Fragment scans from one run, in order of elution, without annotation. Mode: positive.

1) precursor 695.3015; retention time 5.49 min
strong (>30%): 635.2783 695.3035
medium (5-30%): 169.1043 253.1644 254.1743 337.1159 365.1395 515.2319 575.2585 636.2878

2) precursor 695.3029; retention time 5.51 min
strong (>30%): 575.2567 635.2768 695.3064
medium (5-30%): 253.1657 254.1653 351.2224 395.1911 455.2145 515.2302 636.2809

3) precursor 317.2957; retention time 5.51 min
strong (>30%): 105.0357 149.0622
medium (5-30%): 150.0663 250.2580 280.2679

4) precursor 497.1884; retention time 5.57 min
strong (>30%): 497.1891
medium (5-30%): 261.1143 277.0744 381.1085
weak (<5%): 105.0304 129.0560 262.1223 267.0551 285.0682 495.2101

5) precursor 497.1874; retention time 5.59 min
strong (>30%): 497.1857
medium (5-30%): 149.0621 233.0849 261.1145 277.0734 285.0667 381.0979
weak (<5%): 105.0354 495.3380

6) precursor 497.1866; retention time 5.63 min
strong (>30%): 497.1870
medium (5-30%): 233.0825 261.1158 381.1036
weak (<5%): 215.0254 234.0846 277.0631 285.0734 305.1008 382.1005

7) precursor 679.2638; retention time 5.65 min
strong (>30%): 337.1104 365.1424
medium (5-30%): 338.1155 366.1429

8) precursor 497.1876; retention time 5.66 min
strong (>30%): 497.1871
medium (5-30%): 233.0817 381.1010 382.1052
weak (<5%): 234.0869 261.1147 305.1065 383.1077

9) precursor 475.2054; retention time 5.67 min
strong (>30%): 149.0626
medium (5-30%): 105.0361 149.0231 150.0638 163.0729 257.1049 361.1293

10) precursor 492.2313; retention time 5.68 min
strong (>30%): 149.0625 233.0823 381.1006
medium (5-30%): 105.0362 149.0260 150.0651 163.0773 193.0887 277.0733
weak (<5%): 197.0166

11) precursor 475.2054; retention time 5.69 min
strong (>30%): 105.0356 149.0621 163.0794
medium (5-30%): 149.0255 150.0643 257.1059 261.1158 355.1744 361.1301 473.3011

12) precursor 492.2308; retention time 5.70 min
strong (>30%): 149.0613 163.0784 233.0826 277.0717 381.1022
medium (5-30%): 105.0375 129.0541 149.0272 150.0674 285.0699

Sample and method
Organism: Homo sapiens
Acquired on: maXis
Preparation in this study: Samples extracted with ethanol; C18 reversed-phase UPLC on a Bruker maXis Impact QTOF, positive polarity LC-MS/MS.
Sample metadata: material: skin swab; clinical group: healthy late preterm infant; method: C18 RP-UPLC maXis Impact positive mode
Accession: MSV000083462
